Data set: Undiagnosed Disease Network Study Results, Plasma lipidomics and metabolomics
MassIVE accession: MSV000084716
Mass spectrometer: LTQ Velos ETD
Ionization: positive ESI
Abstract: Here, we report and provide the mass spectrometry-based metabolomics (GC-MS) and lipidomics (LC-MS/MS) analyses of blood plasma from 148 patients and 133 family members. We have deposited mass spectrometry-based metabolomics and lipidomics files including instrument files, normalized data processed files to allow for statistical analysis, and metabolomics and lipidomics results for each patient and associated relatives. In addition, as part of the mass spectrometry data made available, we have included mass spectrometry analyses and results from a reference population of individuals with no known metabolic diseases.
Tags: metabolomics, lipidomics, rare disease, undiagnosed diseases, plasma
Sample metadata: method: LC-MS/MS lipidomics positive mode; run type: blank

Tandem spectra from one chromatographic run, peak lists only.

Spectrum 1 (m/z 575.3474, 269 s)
445.241 ... 0.38 | 477.215 ... 0.20 | 501.332 ... 0.16 | 515.488 ... 0.28 | 517.422 ... 0.25 | 529.490 ... 0.15 | 540.347 ... 0.37 | 556.492 ... 0.24 | 557.374 ... 1.00 | 558.373 ... 0.62

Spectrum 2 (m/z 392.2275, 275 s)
97.078 ... 0.26 | 99.038 ... 0.35 | 111.109 ... 0.17 | 113.044 ... 0.29 | 115.064 ... 0.18 | 157.157 ... 0.28 | 332.332 ... 0.16 | 357.162 ... 0.51 | 374.323 ... 1.00 | 375.270 ... 0.98

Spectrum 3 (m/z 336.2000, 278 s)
97.126 ... 0.14 | 99.106 ... 0.10 | 131.170 ... 0.09 | 222.045 ... 0.14 | 248.279 ... 0.16 | 262.227 ... 0.10 | 276.238 ... 0.14 | 300.203 ... 0.14 | 318.241 ... 1.00 | 319.259 ... 0.43

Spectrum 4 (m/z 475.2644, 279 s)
113.062 ... 0.09 | 123.044 ... 0.10 | 157.011 ... 0.06 | 346.269 ... 0.10 | 399.239 ... 0.09 | 416.093 ... 0.07 | 441.182 ... 0.18 | 457.414 ... 0.07 | 458.477 ... 0.15 | 459.284 ... 1.00

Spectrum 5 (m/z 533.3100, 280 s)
403.333 ... 0.18 | 445.274 ... 0.11 | 473.249 ... 0.15 | 475.175 ... 0.15 | 489.309 ... 0.08 | 498.264 ... 0.13 | 515.354 ... 0.56 | 516.258 ... 0.33 | 524.763 ... 0.41 | 533.307 ... 1.00

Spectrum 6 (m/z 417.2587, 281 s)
97.051 ... 0.08 | 99.025 ... 0.14 | 113.091 ... 0.09 | 156.948 ... 0.10 | 169.042 ... 0.08 | 341.189 ... 0.15 | 355.252 ... 0.08 | 383.093 ... 0.29 | 400.252 ... 0.21 | 401.192 ... 1.00

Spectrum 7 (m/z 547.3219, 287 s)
417.286 ... 0.18 | 485.419 ... 0.08 | 487.250 ... 0.17 | 489.406 ... 0.09 | 503.392 ... 0.07 | 512.288 ... 0.09 | 528.530 ... 0.10 | 529.383 ... 0.58 | 530.256 ... 0.39 | 547.321 ... 1.00

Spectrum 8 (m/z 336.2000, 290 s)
101.125 ... 0.08 | 111.148 ... 0.08 | 115.057 ... 0.10 | 222.176 ... 0.07 | 248.208 ... 0.12 | 276.264 ... 0.09 | 293.306 ... 0.05 | 300.176 ... 0.11 | 318.241 ... 1.00 | 319.243 ... 0.36

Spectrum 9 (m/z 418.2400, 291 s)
99.077 ... 0.12 | 111.130 ... 0.06 | 113.132 ... 0.07 | 123.047 ... 0.09 | 157.109 ... 0.10 | 341.164 ... 0.17 | 358.154 ... 0.06 | 383.239 ... 0.23 | 400.324 ... 0.20 | 401.183 ... 1.00

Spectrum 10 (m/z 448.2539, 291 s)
97.091 ... 0.15 | 109.116 ... 0.16 | 115.048 ... 0.19 | 141.116 ... 0.16 | 157.063 ... 0.16 | 169.065 ... 0.34 | 318.260 ... 0.36 | 413.202 ... 0.33 | 430.470 ... 0.41 | 431.243 ... 1.00

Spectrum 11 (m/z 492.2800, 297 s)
113.032 ... 0.18 | 123.085 ... 0.22 | 157.104 ... 0.23 | 362.213 ... 0.47 | 432.277 ... 0.35 | 457.239 ... 0.24 | 473.565 ... 0.26 | 474.419 ... 0.81 | 475.203 ... 0.71 | 492.286 ... 1.00

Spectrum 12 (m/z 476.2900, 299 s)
99.033 ... 0.06 | 113.036 ... 0.09 | 123.130 ... 0.09 | 157.015 ... 0.09 | 346.230 ... 0.12 | 399.189 ... 0.09 | 441.302 ... 0.19 | 457.444 ... 0.09 | 458.473 ... 0.23 | 459.254 ... 1.00

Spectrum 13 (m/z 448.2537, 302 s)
113.038 ... 0.14 | 115.028 ... 0.17 | 123.048 ... 0.14 | 141.064 ... 0.17 | 157.064 ... 0.13 | 169.080 ... 0.28 | 318.213 ... 0.42 | 413.129 ... 0.32 | 430.332 ... 0.42 | 431.220 ... 1.00

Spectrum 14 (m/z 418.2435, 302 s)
99.044 ... 0.93 | 118.995 ... 0.60 | 123.081 ... 0.95 | 123.117 ... 0.77 | 359.191 ... 1.00 | 361.178 ... 0.66 | 361.765 ... 0.59 | 368.037 ... 0.60 | 375.161 ... 0.60 | 401.308 ... 0.63

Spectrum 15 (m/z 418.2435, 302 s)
123.057 ... 0.08 | 359.170 ... 0.16 | 361.303 ... 0.14 | 363.319 ... 0.08 | 373.316 ... 0.11 | 375.262 ... 0.07 | 383.296 ... 0.12 | 384.301 ... 0.12 | 401.272 ... 1.00 | 402.198 ... 0.37

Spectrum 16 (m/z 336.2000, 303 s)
97.105 ... 0.10 | 123.074 ... 0.10 | 222.161 ... 0.10 | 276.085 ... 0.10 | 278.278 ... 0.10 | 294.207 ... 0.07 | 300.140 ... 0.10 | 318.174 ... 0.77 | 319.115 ... 0.26 | 336.203 ... 1.00

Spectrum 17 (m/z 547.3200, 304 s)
417.197 ... 0.32 | 447.362 ... 0.11 | 459.365 ... 0.15 | 487.264 ... 0.23 | 489.368 ... 0.13 | 512.307 ... 0.20 | 528.518 ... 0.21 | 529.385 ... 1.00 | 530.295 ... 0.63 | 538.550 ... 0.11

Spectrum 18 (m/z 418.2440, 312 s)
97.095 ... 0.08 | 99.043 ... 0.13 | 113.109 ... 0.07 | 125.114 ... 0.05 | 141.121 ... 0.05 | 157.033 ... 0.08 | 341.145 ... 0.11 | 383.197 ... 0.21 | 400.272 ... 0.18 | 401.187 ... 1.00

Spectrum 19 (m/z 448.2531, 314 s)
97.049 ... 0.17 | 99.050 ... 0.17 | 115.048 ... 0.16 | 141.052 ... 0.16 | 157.018 ... 0.20 | 169.011 ... 0.30 | 318.157 ... 0.54 | 413.053 ... 0.30 | 430.254 ... 0.29 | 431.196 ... 1.00

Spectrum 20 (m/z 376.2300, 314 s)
97.103 ... 0.13 | 99.051 ... 0.40 | 101.074 ... 0.07 | 109.088 ... 0.07 | 113.122 ... 0.13 | 123.081 ... 0.11 | 157.066 ... 0.48 | 316.149 ... 0.07 | 341.142 ... 0.39 | 359.220 ... 1.00

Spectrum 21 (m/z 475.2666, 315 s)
113.142 ... 0.12 | 123.070 ... 0.09 | 157.126 ... 0.10 | 346.159 ... 0.16 | 399.233 ... 0.07 | 416.083 ... 0.07 | 441.226 ... 0.18 | 457.330 ... 0.11 | 458.487 ... 0.18 | 459.249 ... 1.00

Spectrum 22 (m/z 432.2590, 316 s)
97.112 ... 0.04 | 99.041 ... 0.04 | 113.068 ... 0.05 | 123.108 ... 0.04 | 302.113 ... 0.08 | 355.372 ... 0.04 | 397.241 ... 0.11 | 414.478 ... 0.13 | 415.278 ... 1.00

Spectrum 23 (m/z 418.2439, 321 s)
109.101 ... 0.65 | 113.907 ... 0.41 | 123.080 ... 1.00 | 149.132 ... 0.45 | 157.085 ... 0.45 | 359.144 ... 0.43 | 359.179 ... 0.48 | 360.907 ... 0.44 | 375.376 ... 0.42 | 401.297 ... 0.90

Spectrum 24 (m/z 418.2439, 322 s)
345.318 ... 0.09 | 359.357 ... 0.18 | 361.294 ... 0.15 | 363.209 ... 0.23 | 373.362 ... 0.09 | 383.191 ... 0.09 | 384.319 ... 0.10 | 400.707 ... 0.09 | 401.346 ... 1.00 | 402.183 ... 0.37

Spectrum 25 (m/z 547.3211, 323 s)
417.270 ... 0.27 | 459.306 ... 0.14 | 487.383 ... 0.17 | 489.408 ... 0.19 | 501.325 ... 0.11 | 503.343 ... 0.12 | 512.413 ... 0.20 | 528.713 ... 0.24 | 529.427 ... 1.00 | 530.371 ... 0.68

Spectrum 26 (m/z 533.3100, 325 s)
403.261 ... 0.30 | 445.322 ... 0.20 | 473.326 ... 0.46 | 475.302 ... 0.29 | 489.415 ... 0.18 | 497.557 ... 0.22 | 498.343 ... 0.29 | 515.391 ... 1.00 | 516.287 ... 0.68 | 524.853 ... 0.67

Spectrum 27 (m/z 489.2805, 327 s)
359.245 ... 0.12 | 401.380 ... 0.19 | 429.231 ... 0.13 | 431.198 ... 0.18 | 443.338 ... 0.11 | 453.259 ... 0.12 | 454.317 ... 0.13 | 471.294 ... 1.00 | 472.299 ... 0.54 | 480.914 ... 0.44

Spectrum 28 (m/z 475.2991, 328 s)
113.101 ... 0.09 | 123.021 ... 0.11 | 157.038 ... 0.06 | 346.194 ... 0.11 | 399.306 ... 0.07 | 420.227 ... 0.16 | 441.248 ... 0.15 | 457.381 ... 0.07 | 458.416 ... 0.24 | 459.292 ... 1.00

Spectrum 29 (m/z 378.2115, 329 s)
97.107 ... 0.70 | 99.068 ... 0.88 | 111.142 ... 0.43 | 113.072 ... 0.51 | 115.134 ... 0.71 | 123.102 ... 0.42 | 157.084 ... 0.34 | 248.204 ... 0.41 | 360.297 ... 0.87 | 361.179 ... 1.00

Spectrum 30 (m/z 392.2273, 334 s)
97.117 ... 0.17 | 99.027 ... 0.32 | 113.031 ... 0.23 | 157.102 ... 0.28 | 262.227 ... 0.20 | 332.141 ... 0.21 | 357.168 ... 0.42 | 373.278 ... 0.18 | 374.366 ... 1.00 | 375.173 ... 0.96

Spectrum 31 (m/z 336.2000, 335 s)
99.083 ... 0.07 | 115.102 ... 0.10 | 121.131 ... 0.06 | 222.223 ... 0.08 | 276.211 ... 0.07 | 278.296 ... 0.09 | 300.277 ... 0.15 | 301.213 ... 0.10 | 318.227 ... 1.00 | 319.150 ... 0.38

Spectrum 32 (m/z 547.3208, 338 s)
417.223 ... 0.24 | 459.396 ... 0.18 | 487.283 ... 0.19 | 489.385 ... 0.13 | 503.383 ... 0.12 | 511.431 ... 0.16 | 512.353 ... 0.14 | 528.745 ... 0.24 | 529.444 ... 1.00 | 530.381 ... 0.69

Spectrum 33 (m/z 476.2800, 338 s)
113.093 ... 0.10 | 123.050 ... 0.07 | 156.930 ... 0.06 | 346.297 ... 0.12 | 399.362 ... 0.06 | 420.366 ... 0.18 | 441.231 ... 0.18 | 457.277 ... 0.09 | 458.443 ... 0.25 | 459.275 ... 1.00

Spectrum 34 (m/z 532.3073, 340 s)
403.312 ... 0.22 | 445.455 ... 0.22 | 471.478 ... 0.14 | 473.211 ... 0.46 | 475.275 ... 0.27 | 497.466 ... 0.19 | 514.516 ... 0.13 | 515.402 ... 1.00 | 516.305 ... 0.51 | 524.862 ... 0.65

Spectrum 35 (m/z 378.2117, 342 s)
97.070 ... 0.50 | 99.104 ... 0.65 | 111.058 ... 0.38 | 113.150 ... 0.44 | 115.073 ... 0.62 | 123.167 ... 0.40 | 157.151 ... 0.43 | 248.152 ... 0.51 | 360.306 ... 1.00 | 361.162 ... 0.90

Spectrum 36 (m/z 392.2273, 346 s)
99.092 ... 0.27 | 101.081 ... 0.14 | 113.090 ... 0.25 | 149.026 ... 0.16 | 157.068 ... 0.21 | 329.150 ... 0.17 | 357.256 ... 0.31 | 373.269 ... 0.19 | 374.329 ... 0.90 | 375.245 ... 1.00

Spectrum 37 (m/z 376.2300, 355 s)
97.062 ... 0.10 | 99.053 ... 0.36 | 111.044 ... 0.08 | 113.020 ... 0.12 | 115.090 ... 0.08 | 140.993 ... 0.07 | 157.008 ... 0.56 | 169.079 ... 0.13 | 341.238 ... 0.41 | 359.192 ... 1.00

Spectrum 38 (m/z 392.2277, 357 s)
97.095 ... 0.22 | 113.055 ... 0.32 | 115.050 ... 0.14 | 123.076 ... 0.15 | 157.165 ... 0.20 | 329.330 ... 0.18 | 357.196 ... 0.31 | 373.364 ... 0.21 | 374.349 ... 1.00 | 375.292 ... 0.78

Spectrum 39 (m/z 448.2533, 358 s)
115.090 ... 0.19 | 141.096 ... 0.16 | 169.097 ... 0.34 | 318.163 ... 0.30 | 371.263 ... 0.16 | 403.066 ... 0.21 | 413.270 ... 0.30 | 429.418 ... 0.18 | 430.323 ... 0.45 | 431.199 ... 1.00

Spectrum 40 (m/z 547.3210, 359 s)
417.281 ... 0.18 | 459.258 ... 0.10 | 487.353 ... 0.20 | 489.314 ... 0.13 | 501.355 ... 0.08 | 511.311 ... 0.11 | 512.298 ... 0.13 | 529.247 ... 1.00 | 530.315 ... 0.62 | 538.576 ... 0.07

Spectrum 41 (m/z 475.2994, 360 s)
113.044 ... 0.10 | 123.053 ... 0.09 | 346.196 ... 0.12 | 399.157 ... 0.08 | 419.214 ... 0.10 | 420.197 ... 0.39 | 441.247 ... 0.19 | 457.301 ... 0.11 | 458.327 ... 0.20 | 459.257 ... 1.00

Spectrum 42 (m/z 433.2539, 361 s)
99.003 ... 0.13 | 113.016 ... 0.09 | 123.044 ... 0.09 | 156.973 ... 0.12 | 304.238 ... 0.11 | 399.052 ... 0.20 | 415.406 ... 0.16 | 416.348 ... 0.30 | 417.180 ... 0.58 | 433.257 ... 1.00

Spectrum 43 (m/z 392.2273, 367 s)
99.048 ... 0.26 | 113.131 ... 0.32 | 149.052 ... 0.21 | 157.086 ... 0.25 | 280.269 ... 0.14 | 341.219 ... 0.15 | 357.292 ... 0.36 | 373.343 ... 0.28 | 374.347 ... 1.00 | 375.231 ... 0.81

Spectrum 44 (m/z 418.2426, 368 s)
123.076 ... 0.10 | 275.072 ... 0.10 | 331.243 ... 0.19 | 359.106 ... 0.15 | 361.299 ... 0.13 | 363.157 ... 0.79 | 383.252 ... 0.15 | 400.651 ... 0.14 | 401.312 ... 1.00 | 402.173 ... 0.36

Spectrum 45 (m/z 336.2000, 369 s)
115.047 ... 0.09 | 222.173 ... 0.10 | 224.177 ... 0.07 | 248.249 ... 0.06 | 276.177 ... 0.09 | 294.232 ... 0.08 | 300.344 ... 0.09 | 301.246 ... 0.14 | 318.216 ... 1.00 | 319.243 ... 0.23

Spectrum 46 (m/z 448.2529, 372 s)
99.061 ... 0.19 | 123.063 ... 0.15 | 157.078 ... 0.18 | 169.063 ... 0.27 | 318.191 ... 0.38 | 403.212 ... 0.15 | 413.159 ... 0.31 | 429.489 ... 0.23 | 430.313 ... 0.41 | 431.204 ... 1.00

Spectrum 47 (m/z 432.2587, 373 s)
99.071 ... 0.06 | 112.984 ... 0.06 | 127.024 ... 0.05 | 157.113 ... 0.04 | 302.224 ... 0.06 | 381.287 ... 0.06 | 397.217 ... 0.13 | 413.363 ... 0.05 | 414.442 ... 0.16 | 415.261 ... 1.00

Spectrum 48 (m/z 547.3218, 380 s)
417.230 ... 0.22 | 459.256 ... 0.13 | 487.372 ... 0.15 | 489.086 ... 0.14 | 503.461 ... 0.10 | 511.478 ... 0.10 | 512.240 ... 0.12 | 528.697 ... 0.24 | 529.416 ... 1.00 | 530.329 ... 0.62

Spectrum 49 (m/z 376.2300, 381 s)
99.068 ... 0.43 | 111.127 ... 0.08 | 113.039 ... 0.11 | 157.059 ... 0.62 | 169.147 ... 0.07 | 299.255 ... 0.08 | 316.237 ... 0.07 | 341.296 ... 0.40 | 357.416 ... 0.12 | 359.206 ... 1.00

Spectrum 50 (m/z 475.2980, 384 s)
123.064 ... 0.08 | 157.091 ... 0.08 | 346.262 ... 0.11 | 399.240 ... 0.10 | 419.305 ... 0.15 | 420.301 ... 0.65 | 441.276 ... 0.16 | 457.434 ... 0.15 | 458.521 ... 0.24 | 459.314 ... 1.00

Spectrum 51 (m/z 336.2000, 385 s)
115.137 ... 0.12 | 123.127 ... 0.11 | 248.279 ... 0.07 | 276.239 ... 0.11 | 290.309 ... 0.08 | 294.227 ... 0.11 | 300.231 ... 0.17 | 301.202 ... 0.08 | 318.239 ... 1.00 | 319.287 ... 0.30

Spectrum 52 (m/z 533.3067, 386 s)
403.144 ... 0.23 | 473.283 ... 0.25 | 475.406 ... 0.17 | 487.491 ... 0.10 | 497.464 ... 0.11 | 498.307 ... 0.14 | 514.591 ... 0.10 | 515.398 ... 1.00 | 516.339 ... 0.39 | 524.945 ... 0.31

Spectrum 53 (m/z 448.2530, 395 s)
99.039 ... 0.22 | 115.026 ... 0.26 | 123.064 ... 0.22 | 141.106 ... 0.25 | 169.081 ... 0.32 | 318.207 ... 0.45 | 413.340 ... 0.32 | 429.510 ... 0.29 | 430.492 ... 0.65 | 431.256 ... 1.00

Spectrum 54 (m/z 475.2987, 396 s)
113.054 ... 0.08 | 123.159 ... 0.09 | 157.076 ... 0.08 | 346.309 ... 0.09 | 419.401 ... 0.06 | 420.275 ... 0.17 | 441.249 ... 0.16 | 457.430 ... 0.16 | 458.420 ... 0.23 | 459.276 ... 1.00

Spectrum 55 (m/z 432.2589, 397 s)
99.082 ... 0.05 | 111.094 ... 0.04 | 113.061 ... 0.04 | 302.247 ... 0.05 | 381.195 ... 0.04 | 397.244 ... 0.10 | 414.404 ... 0.14 | 415.256 ... 1.00

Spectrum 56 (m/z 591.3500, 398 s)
403.278 ... 0.09 | 461.268 ... 0.20 | 503.299 ... 0.11 | 531.489 ... 0.23 | 533.315 ... 0.13 | 545.347 ... 0.11 | 556.367 ... 0.08 | 572.501 ... 0.12 | 573.436 ... 1.00 | 574.388 ... 0.73

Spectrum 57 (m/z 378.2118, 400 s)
97.075 ... 0.35 | 99.050 ... 0.51 | 111.059 ... 0.32 | 113.114 ... 0.38 | 115.107 ... 0.42 | 123.097 ... 0.31 | 157.164 ... 0.30 | 248.129 ... 0.25 | 360.323 ... 1.00 | 361.236 ... 0.68

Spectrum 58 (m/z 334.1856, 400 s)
101.068 ... 0.35 | 109.112 ... 0.21 | 111.090 ... 0.21 | 115.113 ... 0.16 | 123.065 ... 0.19 | 157.199 ... 0.30 | 167.130 ... 0.18 | 171.168 ... 0.32 | 316.254 ... 0.59 | 317.208 ... 1.00

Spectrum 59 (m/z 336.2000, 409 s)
123.123 ... 0.08 | 222.227 ... 0.12 | 248.195 ... 0.08 | 276.319 ... 0.15 | 292.134 ... 0.08 | 300.254 ... 0.12 | 301.245 ... 0.11 | 308.333 ... 0.10 | 318.234 ... 1.00 | 319.295 ... 0.43

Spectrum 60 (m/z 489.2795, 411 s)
359.215 ... 0.11 | 401.354 ... 0.11 | 429.329 ... 0.12 | 431.184 ... 0.12 | 443.309 ... 0.09 | 453.361 ... 0.10 | 470.471 ... 0.13 | 471.384 ... 1.00 | 472.288 ... 0.34 | 480.799 ... 0.47

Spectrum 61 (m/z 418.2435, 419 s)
331.357 ... 0.20 | 359.253 ... 0.12 | 361.298 ... 0.10 | 363.139 ... 0.78 | 373.244 ... 0.09 | 377.236 ... 0.06 | 383.296 ... 0.14 | 384.199 ... 0.06 | 401.296 ... 1.00 | 402.158 ... 0.20

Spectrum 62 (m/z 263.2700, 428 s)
132.121 ... 1.00 | 205.220 ... 0.04 | 245.203 ... 0.37

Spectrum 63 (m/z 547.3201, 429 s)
417.225 ... 0.13 | 459.318 ... 0.12 | 487.187 ... 0.21 | 489.346 ... 0.13 | 501.510 ... 0.07 | 511.402 ... 0.08 | 512.361 ... 0.11 | 528.720 ... 0.18 | 529.435 ... 1.00 | 530.359 ... 0.57

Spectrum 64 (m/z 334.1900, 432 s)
97.019 ... 0.34 | 101.076 ... 0.39 | 113.144 ... 0.21 | 123.059 ... 0.18 | 157.186 ... 0.22 | 169.124 ... 0.32 | 171.133 ... 0.26 | 299.201 ... 0.19 | 316.279 ... 0.75 | 317.147 ... 1.00

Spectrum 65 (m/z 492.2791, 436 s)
157.029 ... 0.10 | 362.203 ... 0.22 | 432.350 ... 0.16 | 447.412 ... 0.10 | 457.246 ... 0.14 | 473.377 ... 0.22 | 474.418 ... 0.86 | 475.339 ... 0.36 | 483.665 ... 0.14 | 492.276 ... 1.00

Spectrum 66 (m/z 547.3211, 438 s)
417.208 ... 0.17 | 459.327 ... 0.13 | 487.246 ... 0.18 | 489.291 ... 0.16 | 503.336 ... 0.11 | 511.425 ... 0.11 | 528.571 ... 0.18 | 529.428 ... 1.00 | 530.331 ... 0.61 | 538.522 ... 0.09

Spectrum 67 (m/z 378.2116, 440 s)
97.137 ... 0.44 | 99.117 ... 0.65 | 113.140 ... 0.35 | 115.118 ... 0.50 | 123.107 ... 0.33 | 141.151 ... 0.34 | 157.155 ... 0.45 | 248.230 ... 0.38 | 360.306 ... 1.00 | 361.236 ... 0.66

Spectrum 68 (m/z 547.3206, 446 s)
417.305 ... 0.12 | 447.387 ... 0.08 | 459.242 ... 0.13 | 487.222 ... 0.17 | 489.390 ... 0.09 | 511.342 ... 0.11 | 512.320 ... 0.08 | 528.422 ... 0.14 | 529.405 ... 1.00 | 530.341 ... 0.55

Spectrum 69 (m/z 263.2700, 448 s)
132.158 ... 1.00 | 245.185 ... 0.28

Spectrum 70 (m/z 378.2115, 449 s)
97.087 ... 0.55 | 99.041 ... 1.00 | 113.124 ... 0.65 | 115.065 ... 0.77 | 123.134 ... 0.49 | 141.154 ... 0.50 | 157.099 ... 0.63 | 248.193 ... 0.54 | 359.693 ... 0.77 | 361.256 ... 0.97

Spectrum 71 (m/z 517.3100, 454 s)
387.276 ... 0.08 | 443.312 ... 0.04 | 457.197 ... 0.09 | 459.189 ... 0.10 | 471.403 ... 0.05 | 481.502 ... 0.05 | 482.329 ... 0.04 | 499.351 ... 0.32 | 500.280 ... 0.20 | 517.318 ... 1.00

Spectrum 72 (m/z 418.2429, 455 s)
275.217 ... 0.09 | 331.369 ... 0.15 | 359.120 ... 0.19 | 361.318 ... 0.13 | 363.195 ... 0.29 | 383.369 ... 0.12 | 400.353 ... 0.12 | 401.275 ... 1.00 | 402.224 ... 0.28 | 410.682 ... 0.08

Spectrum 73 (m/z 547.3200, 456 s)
417.288 ... 0.12 | 459.433 ... 0.11 | 487.430 ... 0.18 | 489.220 ... 0.14 | 501.285 ... 0.08 | 511.312 ... 0.12 | 512.260 ... 0.14 | 528.588 ... 0.16 | 529.432 ... 1.00 | 530.363 ... 0.54

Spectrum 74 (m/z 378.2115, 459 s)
97.021 ... 0.37 | 99.069 ... 0.48 | 113.011 ... 0.28 | 115.030 ... 0.33 | 123.102 ... 0.29 | 157.101 ... 0.35 | 248.228 ... 0.35 | 318.313 ... 0.29 | 360.299 ... 1.00 | 361.194 ... 0.67

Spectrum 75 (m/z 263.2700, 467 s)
132.146 ... 1.00 | 245.187 ... 0.29

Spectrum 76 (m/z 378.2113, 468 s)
99.024 ... 0.54 | 101.014 ... 0.40 | 111.067 ... 0.31 | 113.074 ... 0.33 | 115.023 ... 0.48 | 123.105 ... 0.32 | 157.184 ... 0.42 | 318.371 ... 0.27 | 360.320 ... 1.00 | 361.243 ... 0.75

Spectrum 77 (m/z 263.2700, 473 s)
132.130 ... 1.00 | 245.168 ... 0.30

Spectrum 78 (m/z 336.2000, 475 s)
222.207 ... 0.12 | 248.310 ... 0.15 | 276.251 ... 0.13 | 278.286 ... 0.15 | 290.298 ... 0.17 | 294.215 ... 0.14 | 300.175 ... 0.23 | 301.167 ... 0.15 | 318.182 ... 1.00 | 319.216 ... 0.44

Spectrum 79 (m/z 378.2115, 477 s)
97.126 ... 0.59 | 101.132 ... 0.43 | 111.069 ... 0.80 | 113.130 ... 0.56 | 115.135 ... 0.87 | 123.051 ... 0.48 | 157.015 ... 0.89 | 248.149 ... 0.70 | 318.273 ... 0.53 | 361.284 ... 1.00

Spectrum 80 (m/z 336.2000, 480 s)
123.080 ... 0.30 | 138.093 ... 0.40 | 163.041 ... 0.23 | 164.108 ... 0.41 | 185.032 ... 0.21 | 204.137 ... 0.34 | 222.150 ... 0.49 | 264.036 ... 0.21 | 318.209 ... 1.00 | 318.241 ... 0.59

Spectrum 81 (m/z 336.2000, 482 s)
99.113 ... 0.07 | 101.129 ... 0.08 | 115.041 ... 0.07 | 121.071 ... 0.10 | 222.240 ... 0.08 | 248.262 ... 0.09 | 276.279 ... 0.09 | 278.243 ... 0.11 | 318.231 ... 1.00 | 319.219 ... 0.47

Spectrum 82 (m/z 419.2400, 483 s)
275.226 ... 0.07 | 331.215 ... 0.12 | 359.188 ... 0.16 | 361.188 ... 0.09 | 363.183 ... 0.15 | 373.206 ... 0.10 | 383.287 ... 0.09 | 384.234 ... 0.08 | 401.284 ... 1.00 | 402.299 ... 0.28

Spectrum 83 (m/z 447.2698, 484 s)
99.085 ... 0.28 | 141.089 ... 0.44 | 169.173 ... 0.26 | 289.069 ... 0.22 | 290.200 ... 0.28 | 318.272 ... 0.29 | 413.335 ... 0.30 | 429.683 ... 0.21 | 430.365 ... 0.42 | 431.243 ... 1.00

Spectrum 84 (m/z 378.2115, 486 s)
97.038 ... 0.44 | 99.037 ... 0.60 | 111.096 ... 0.29 | 113.126 ... 0.31 | 115.133 ... 0.62 | 123.083 ... 0.45 | 248.195 ... 0.36 | 318.289 ... 0.35 | 360.293 ... 1.00 | 361.145 ... 0.77

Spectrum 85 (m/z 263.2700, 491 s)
132.084 ... 1.00 | 245.162 ... 0.28

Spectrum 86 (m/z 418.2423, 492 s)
95.085 ... 0.54 | 107.085 ... 0.44 | 109.101 ... 0.81 | 121.102 ... 0.47 | 123.080 ... 1.00 | 149.023 ... 0.52 | 226.143 ... 0.42 | 359.182 ... 0.50 | 360.841 ... 0.75 | 401.300 ... 0.69

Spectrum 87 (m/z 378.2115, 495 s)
97.092 ... 0.45 | 113.150 ... 0.40 | 115.079 ... 0.46 | 141.090 ... 0.26 | 157.050 ... 0.35 | 248.307 ... 0.36 | 318.222 ... 0.22 | 343.227 ... 0.20 | 360.342 ... 1.00 | 361.247 ... 0.86

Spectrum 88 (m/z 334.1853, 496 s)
111.024 ... 0.20 | 113.070 ... 0.22 | 115.099 ... 0.28 | 157.136 ... 0.21 | 169.136 ... 0.38 | 171.152 ... 0.27 | 274.177 ... 0.23 | 299.131 ... 0.24 | 316.203 ... 0.91 | 317.211 ... 1.00

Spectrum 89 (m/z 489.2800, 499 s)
359.194 ... 0.16 | 401.275 ... 0.20 | 429.185 ... 0.24 | 431.270 ... 0.14 | 445.221 ... 0.11 | 453.280 ... 0.23 | 454.304 ... 0.12 | 471.328 ... 1.00 | 472.279 ... 0.56 | 480.836 ... 0.86

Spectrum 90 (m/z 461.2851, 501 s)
141.083 ... 0.12 | 289.259 ... 0.12 | 303.157 ... 0.12 | 373.377 ... 0.12 | 401.198 ... 0.24 | 403.405 ... 0.11 | 426.290 ... 0.11 | 442.658 ... 0.11 | 443.357 ... 1.00 | 444.260 ... 0.44

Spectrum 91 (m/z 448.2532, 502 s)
99.100 ... 0.23 | 123.064 ... 0.23 | 141.094 ... 0.32 | 169.003 ... 0.24 | 289.096 ... 0.26 | 290.227 ... 0.35 | 318.243 ... 0.28 | 413.244 ... 0.35 | 430.333 ... 0.65 | 431.203 ... 1.00

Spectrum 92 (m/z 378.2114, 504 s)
97.121 ... 0.43 | 99.062 ... 0.63 | 111.134 ... 0.32 | 113.039 ... 0.56 | 115.024 ... 0.46 | 157.033 ... 0.53 | 248.116 ... 0.33 | 318.075 ... 0.31 | 360.263 ... 0.99 | 361.137 ... 1.00

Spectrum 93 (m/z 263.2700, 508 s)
132.119 ... 1.00 | 245.205 ... 0.29

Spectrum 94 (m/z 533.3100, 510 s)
403.353 ... 0.24 | 445.386 ... 0.18 | 459.437 ... 0.15 | 473.289 ... 0.39 | 475.400 ... 0.27 | 497.460 ... 0.15 | 514.685 ... 0.19 | 515.462 ... 1.00 | 516.351 ... 0.43 | 524.794 ... 0.49

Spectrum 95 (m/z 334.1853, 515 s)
97.114 ... 0.30 | 101.063 ... 0.33 | 113.057 ... 0.21 | 123.141 ... 0.22 | 149.121 ... 0.23 | 169.111 ... 0.22 | 171.087 ... 0.29 | 274.172 ... 0.25 | 316.245 ... 0.81 | 317.136 ... 1.00

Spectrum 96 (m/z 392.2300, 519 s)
97.062 ... 0.18 | 99.075 ... 0.17 | 113.129 ... 0.27 | 115.151 ... 0.14 | 149.021 ... 0.17 | 157.107 ... 0.21 | 280.212 ... 0.17 | 357.235 ... 0.26 | 374.201 ... 1.00 | 375.184 ... 0.88

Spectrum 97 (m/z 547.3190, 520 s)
417.336 ... 0.19 | 459.333 ... 0.11 | 485.469 ... 0.11 | 487.283 ... 0.20 | 489.250 ... 0.13 | 503.341 ... 0.10 | 512.318 ... 0.18 | 528.518 ... 0.22 | 529.459 ... 1.00 | 530.324 ... 0.43

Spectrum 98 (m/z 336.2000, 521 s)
123.153 ... 0.14 | 248.218 ... 0.12 | 276.221 ... 0.17 | 278.199 ... 0.11 | 290.350 ... 0.13 | 300.237 ... 0.16 | 301.270 ... 0.12 | 308.340 ... 0.15 | 318.270 ... 1.00 | 319.200 ... 0.38

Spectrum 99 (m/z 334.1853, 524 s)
97.127 ... 0.47 | 99.033 ... 0.23 | 101.021 ... 0.23 | 113.153 ... 0.24 | 115.110 ... 0.21 | 169.095 ... 0.34 | 171.182 ... 0.21 | 274.127 ... 0.21 | 316.074 ... 0.73 | 317.115 ... 1.00

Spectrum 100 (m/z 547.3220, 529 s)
417.237 ... 0.21 | 459.482 ... 0.13 | 487.287 ... 0.36 | 489.300 ... 0.18 | 503.446 ... 0.12 | 511.456 ... 0.10 | 512.414 ... 0.08 | 528.795 ... 0.28 | 529.576 ... 1.00 | 530.440 ... 0.43

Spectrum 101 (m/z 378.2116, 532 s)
98.994 ... 0.50 | 113.112 ... 0.34 | 115.103 ... 0.47 | 123.111 ... 0.30 | 141.139 ... 0.28 | 157.130 ... 0.39 | 248.224 ... 0.29 | 318.191 ... 0.34 | 360.118 ... 1.00 | 361.217 ... 0.84

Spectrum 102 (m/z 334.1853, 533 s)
97.090 ... 0.41 | 99.132 ... 0.30 | 101.072 ... 0.37 | 113.054 ... 0.34 | 149.170 ... 0.29 | 169.105 ... 0.42 | 171.140 ... 0.30 | 299.173 ... 0.25 | 316.232 ... 0.78 | 317.121 ... 1.00

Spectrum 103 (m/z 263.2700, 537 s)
132.112 ... 1.00 | 245.177 ... 0.26

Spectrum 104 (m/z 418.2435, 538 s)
275.247 ... 0.10 | 331.349 ... 0.09 | 359.126 ... 0.18 | 361.291 ... 0.10 | 363.260 ... 0.21 | 373.228 ... 0.07 | 383.444 ... 0.13 | 400.705 ... 0.14 | 401.334 ... 1.00 | 402.209 ... 0.30

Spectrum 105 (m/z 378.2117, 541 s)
97.089 ... 0.33 | 113.091 ... 0.27 | 115.082 ... 0.34 | 123.138 ... 0.27 | 141.126 ... 0.34 | 157.058 ... 0.29 | 248.203 ... 0.22 | 318.322 ... 0.18 | 360.189 ... 1.00 | 361.287 ... 0.75

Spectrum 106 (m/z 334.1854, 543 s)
97.090 ... 0.26 | 101.089 ... 0.17 | 113.038 ... 0.22 | 115.142 ... 0.23 | 157.137 ... 0.16 | 169.073 ... 0.24 | 171.181 ... 0.24 | 299.184 ... 0.19 | 316.281 ... 0.57 | 317.151 ... 1.00

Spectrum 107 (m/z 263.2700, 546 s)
132.139 ... 1.00 | 245.192 ... 0.27

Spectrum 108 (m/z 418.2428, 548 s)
127.100 ... 0.07 | 331.345 ... 0.10 | 345.287 ... 0.08 | 359.269 ... 0.15 | 361.302 ... 0.14 | 363.222 ... 0.22 | 373.181 ... 0.08 | 383.222 ... 0.16 | 401.251 ... 1.00 | 402.196 ... 0.22

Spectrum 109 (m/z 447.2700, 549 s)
99.082 ... 0.16 | 141.120 ... 0.30 | 169.084 ... 0.27 | 289.108 ... 0.17 | 290.123 ... 0.25 | 318.174 ... 0.36 | 413.223 ... 0.30 | 429.429 ... 0.20 | 430.343 ... 0.49 | 431.224 ... 1.00

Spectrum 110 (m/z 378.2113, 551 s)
99.048 ... 0.60 | 101.034 ... 0.26 | 111.100 ... 0.24 | 113.102 ... 0.22 | 115.137 ... 0.41 | 123.039 ... 0.26 | 157.151 ... 0.34 | 248.151 ... 0.29 | 360.328 ... 1.00 | 361.241 ... 0.61

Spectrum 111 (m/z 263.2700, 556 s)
132.080 ... 1.00 | 245.184 ... 0.28

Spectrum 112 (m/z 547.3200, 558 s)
309.300 ... 0.13 | 417.221 ... 0.26 | 459.360 ... 0.20 | 487.297 ... 0.36 | 489.420 ... 0.16 | 511.299 ... 0.12 | 512.353 ... 0.19 | 528.711 ... 0.42 | 529.463 ... 1.00 | 530.339 ... 0.55

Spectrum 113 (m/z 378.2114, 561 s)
97.017 ... 0.36 | 99.115 ... 0.44 | 111.084 ... 0.24 | 112.988 ... 0.32 | 123.117 ... 0.21 | 141.154 ... 0.32 | 157.054 ... 0.35 | 248.244 ... 0.37 | 360.240 ... 0.82 | 361.168 ... 1.00

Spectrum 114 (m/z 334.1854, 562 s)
97.119 ... 0.36 | 99.049 ... 0.22 | 101.004 ... 0.31 | 113.043 ... 0.21 | 115.093 ... 0.20 | 157.070 ... 0.22 | 169.119 ... 0.25 | 171.121 ... 0.32 | 316.200 ... 0.76 | 317.174 ... 1.00

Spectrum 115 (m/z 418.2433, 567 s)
99.043 ... 0.46 | 109.101 ... 0.55 | 123.081 ... 1.00 | 149.024 ... 0.50 | 155.084 ... 0.44 | 191.180 ... 0.60 | 335.023 ... 0.47 | 387.777 ... 0.42 | 401.308 ... 0.84 | 401.337 ... 0.83

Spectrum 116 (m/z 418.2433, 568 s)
275.190 ... 0.15 | 331.256 ... 0.11 | 359.188 ... 0.18 | 361.323 ... 0.08 | 363.146 ... 0.21 | 373.138 ... 0.10 | 383.268 ... 0.14 | 384.204 ... 0.08 | 401.183 ... 1.00 | 402.209 ... 0.34

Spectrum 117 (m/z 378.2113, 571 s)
97.035 ... 0.36 | 99.002 ... 0.45 | 101.037 ... 0.27 | 113.068 ... 0.35 | 115.126 ... 0.36 | 157.146 ... 0.36 | 248.185 ... 0.28 | 318.221 ... 0.27 | 360.287 ... 1.00 | 361.216 ... 0.91

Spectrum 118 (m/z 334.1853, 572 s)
97.088 ... 0.28 | 101.121 ... 0.24 | 109.036 ... 0.20 | 113.080 ... 0.19 | 149.108 ... 0.19 | 167.152 ... 0.19 | 169.081 ... 0.23 | 215.178 ... 0.21 | 316.202 ... 0.58 | 317.144 ... 1.00
